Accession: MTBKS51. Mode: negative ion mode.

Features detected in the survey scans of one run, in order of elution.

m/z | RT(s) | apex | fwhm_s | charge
170.832 | 737 | 3.4e1 | 10 | -
195.811 | 737 | 2.3e1 | 10 | -
418.970 | 737 | 1.5e1 | 6 | -
113.930 | 737 | 7.1e0 | 7 | -
172.834 | 737 | 3.0e1 | 10 | -
118.930 | 737 | 9.1e0 | 4 | -
112.985 | 737 | 9.1e0 | 4 | -
368.981 | 737 | 8.1e0 | 8 | -
136.893 | 738 | 1.9e1 | 7 | -
279.161 | 738 | 1.1e1 | 4 | -
485.266 | 738 | 1.7e1 | 5 | -
406.268 | 738 | 1.2e1 | 11 | -
137.011 | 739 | 2.8e1 | 5 | -
125.872 | 739 | 2.0e1 | 18 | -
425.093 | 739 | 6.1e0 | 6 | -
820.460 | 740 | 1.9e1 | 6 | -
174.831 | 740 | 1.3e1 | 3 | -
197.812 | 740 | 2.8e1 | 9 | -
162.837 | 740 | 1.9e1 | 7 | -
265.146 | 741 | 1.5e1 | 3 | -
232.043 | 741 | 6.1e0 | 3 | -
125.926 | 741 | 1.9e1 | 16 | -
183.014 | 741 | 1.1e1 | 12 | -
493.228 | 741 | 7.1e0 | 4 | -
157.858 | 741 | 6.1e0 | 6 | -
405.259 | 742 | 3.1e1 | 4 | -
168.838 | 742 | 2.5e1 | 4 | -
127.869 | 742 | 1.4e1 | 2 | -
293.183 | 742 | 9.1e0 | 3 | -
819.446 | 743 | 5.0e1 | 4 | -
117.933 | 743 | 2.3e1 | 6 | -
540.334 | 743 | 2.1e1 | 2 | 1
174.823 | 743 | 1.6e1 | 6 | -
114.937 | 743 | 1.4e1 | 4 | -
102.949 | 743 | 1.3e1 | 6 | -
468.970 | 744 | 1.0e1 | 7 | -
114.932 | 745 | 1.6e1 | 3 | -
168.988 | 745 | 8.1e0 | 4 | -
112.986 | 745 | 1.1e1 | 7 | -
101.934 | 745 | 9.1e0 | 6 | -
